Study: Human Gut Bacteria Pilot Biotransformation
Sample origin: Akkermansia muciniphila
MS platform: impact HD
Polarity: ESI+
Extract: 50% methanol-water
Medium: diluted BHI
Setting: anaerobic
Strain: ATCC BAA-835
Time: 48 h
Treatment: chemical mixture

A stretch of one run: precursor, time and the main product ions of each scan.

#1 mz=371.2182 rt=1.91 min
major [>50%]: 129.0630
moderate [10-50%]: 84.0317, 240.1120, 258.1294, 139.0503
minor [<10%]: 130.0659, 98.9310, 222.1010, 86.0474, 83.9947, 129.0272, 234.9341, 195.0891, 147.0752

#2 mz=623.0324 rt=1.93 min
major [>50%]: 623.0324, 540.0031
moderate [10-50%]: 477.9843, 558.0145, 475.9862, 393.9604, 413.9681, 455.9810, 415.9626
minor [<10%]: 541.0052, 331.9396, 351.9490, 478.9849, 457.9781

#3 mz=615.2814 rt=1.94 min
major [>50%]: 247.0893
moderate [10-50%]: 615.2809, 240.1128, 248.0941, 369.1665, 129.0633, 351.1543
minor [<10%]: 150.0236, 222.0991, 466.2222, 181.0675, 370.1726, 249.0857, 209.0673

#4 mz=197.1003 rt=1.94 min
major [>50%]: 132.9196, 150.9342, 98.9293
moderate [10-50%]: 116.9445, 72.8841, 168.9476, 142.9184, 173.9545, 155.9406, 134.9588, 138.0292, 90.8993, 70.9049, 184.0441

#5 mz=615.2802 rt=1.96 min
major [>50%]: 247.0894
moderate [10-50%]: 615.2809, 369.1657, 240.1129, 129.0625, 248.0922, 351.1537
minor [<10%]: 209.0657, 150.0233, 249.0871, 222.0997, 370.1696, 286.1219, 181.0670

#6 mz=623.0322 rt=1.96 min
major [>50%]: 623.0315, 540.0027
moderate [10-50%]: 558.0137, 477.9839, 475.9875, 393.9590, 455.9807, 413.9677
minor [<10%]: 541.0055, 415.9641, 331.9383, 457.9774, 351.9446, 559.0162

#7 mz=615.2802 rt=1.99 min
major [>50%]: 247.0890
moderate [10-50%]: 615.2810, 369.1664, 248.0919, 240.1122, 129.0628, 351.1536
minor [<10%]: 150.0235, 222.0993, 209.0659, 70.0111, 249.0856, 286.1214, 466.2244

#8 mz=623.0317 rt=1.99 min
major [>50%]: 623.0319, 540.0021
moderate [10-50%]: 477.9839, 558.0143, 475.9894, 393.9587, 455.9825
minor [<10%]: 413.9669, 541.0035, 415.9631, 331.9390, 289.9265, 351.9475, 457.9774

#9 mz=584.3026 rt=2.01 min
major [>50%]: 155.0469, 127.0467, 438.2310
moderate [10-50%]: 584.3048, 430.2231, 410.2314, 325.1336, 527.2762, 171.0437, 268.1091, 70.0110, 147.0379, 528.2780, 284.1445

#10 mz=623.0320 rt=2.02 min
major [>50%]: 623.0314, 540.0037
moderate [10-50%]: 477.9838, 558.0150, 475.9875, 455.9809, 393.9594, 415.9635, 413.9690
minor [<10%]: 541.0058, 331.9404, 351.9460, 289.9279, 353.9419

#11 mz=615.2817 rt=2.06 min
major [>50%]: 247.0895
moderate [10-50%]: 615.2808, 369.1663, 248.0928, 240.1087, 351.1534, 150.0224, 129.0632
minor [<10%]: 249.0841, 370.1715, 209.0649, 341.1609, 222.1015, 181.0679

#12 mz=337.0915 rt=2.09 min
major [>50%]: 197.9467, 215.9602
moderate [10-50%]: 101.9048, 179.9332, 337.0912, 292.9665, 119.9194, 120.0400, 116.9445, 274.9549, 98.9292, 137.9333, 235.0589, 110.0304

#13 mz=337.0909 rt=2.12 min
major [>50%]: 197.9469, 215.9604, 101.9051
moderate [10-50%]: 179.9329, 120.0393, 110.0276, 292.9677, 119.9195, 98.9297, 250.9521, 337.0864, 235.0568, 155.9476, 177.0737

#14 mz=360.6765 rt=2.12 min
major [>50%]: 129.0631, 110.0277, 116.0281
moderate [10-50%]: 84.0311, 337.1375, 289.1413, 70.0104, 226.0946, 176.0879, 251.1283, 235.0980, 355.1503, 207.1224, 102.0082

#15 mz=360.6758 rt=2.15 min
major [>50%]: 110.0278, 129.0629, 116.0289
moderate [10-50%]: 84.0311, 176.0875, 226.0947, 86.0465, 289.1403, 166.0300, 251.1276, 83.9950, 70.0111, 355.1502, 163.0420

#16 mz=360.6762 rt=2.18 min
major [>50%]: 110.0277, 129.0632, 116.0287
moderate [10-50%]: 176.0874, 84.0311, 226.0951, 289.1422, 70.0112, 355.1486, 223.1314, 253.1094, 166.0286, 337.1371, 156.0422

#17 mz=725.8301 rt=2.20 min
major [>50%]: 187.0790, 511.2453, 454.2235, 357.1638
moderate [10-50%]: 616.2953, 563.7733, 644.8005, 512.2480, 645.3015, 145.0135, 455.2254, 617.2986, 673.3132, 610.3162

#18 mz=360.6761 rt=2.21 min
major [>50%]: 110.0280, 129.0629, 116.0285
moderate [10-50%]: 226.0942, 176.0872, 70.0111, 289.1407, 84.0315, 337.1354, 83.9952, 156.0429, 86.0475, 251.1278, 244.1053

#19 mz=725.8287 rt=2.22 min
major [>50%]: 187.0793, 511.2488, 454.2243, 357.1636, 616.2970
moderate [10-50%]: 644.8051, 563.7746, 512.2510, 517.2192, 673.3196, 610.3139, 358.1664, 145.0623, 455.2357

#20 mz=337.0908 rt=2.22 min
major [>50%]: 215.9589, 197.9465, 179.9339
moderate [10-50%]: 120.0398, 86.0110, 101.9045, 337.0890, 292.9694, 137.9336, 84.0313, 110.0280, 177.0715, 129.0633, 182.9229

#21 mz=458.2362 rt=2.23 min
major [>50%]: 203.0758
moderate [10-50%]: 86.0478, 373.1597, 204.0784, 215.1149, 70.0122, 131.0790, 240.1113, 129.0628, 242.1308
minor [<10%]: 239.1273, 84.0309, 369.1659, 444.2393

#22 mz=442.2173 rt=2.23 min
major [>50%]: 416.2176, 127.0468, 155.0473
moderate [10-50%]: 110.0274, 86.0116, 171.0446, 303.1614, 143.0435, 399.1905, 417.2231, 70.0109, 116.0281, 244.1101, 175.0883

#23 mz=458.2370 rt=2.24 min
major [>50%]: 203.0755, 215.1115
moderate [10-50%]: 70.0121, 129.0631, 86.0470, 84.0309, 131.0793, 240.1116, 239.1276, 373.1628, 127.0488, 155.0483, 102.0103, 268.1125

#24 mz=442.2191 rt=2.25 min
major [>50%]: 155.0473, 416.2163, 127.0467
moderate [10-50%]: 171.0453, 86.0476, 303.1607, 86.0104, 143.0439, 244.1055, 110.0278, 425.2071, 175.0868, 70.0121, 255.1218

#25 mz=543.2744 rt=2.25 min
major [>50%]: 373.1598, 226.0943
moderate [10-50%]: 259.0710, 258.0846, 171.0434, 155.0452, 374.1603, 198.0980, 244.1075, 129.0616, 127.0460, 356.1339, 276.0986, 357.1440

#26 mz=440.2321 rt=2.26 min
major [>50%]: 155.0471, 127.0468
moderate [10-50%]: 143.0458, 171.0448, 416.2162, 183.1184, 156.0509, 70.0116, 86.0108, 255.1248, 303.1591, 240.1489, 312.1497, 425.2106

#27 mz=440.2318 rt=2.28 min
major [>50%]: 155.0472, 127.0472
moderate [10-50%]: 171.0445, 416.2162, 183.1187, 143.0447, 425.2071, 86.0105, 255.1221
minor [<10%]: 175.0869, 129.0642, 70.0111, 156.0493, 240.1485

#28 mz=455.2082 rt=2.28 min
major [>50%]: 215.1140
moderate [10-50%]: 70.0119, 216.1175, 195.0495
minor [<10%]: 129.0613, 167.0487, 127.0462, 83.9945, 171.0457, 102.0098, 241.0607, 213.0613, 143.0821, 155.0489

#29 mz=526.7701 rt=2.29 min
major [>50%]: 203.0759
moderate [10-50%]: 127.0477, 223.1294, 110.0281, 251.1272, 187.0778, 155.0464, 361.1884, 357.1675, 415.1826, 129.0637, 240.1119, 70.0118, 376.1786

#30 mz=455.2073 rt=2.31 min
major [>50%]: 215.1133
moderate [10-50%]: 70.0118, 216.1169
minor [<10%]: 169.1007, 127.0466, 167.0494, 129.0624, 195.0474, 155.0479, 86.0105, 171.0442, 213.0630, 83.9947, 247.0896
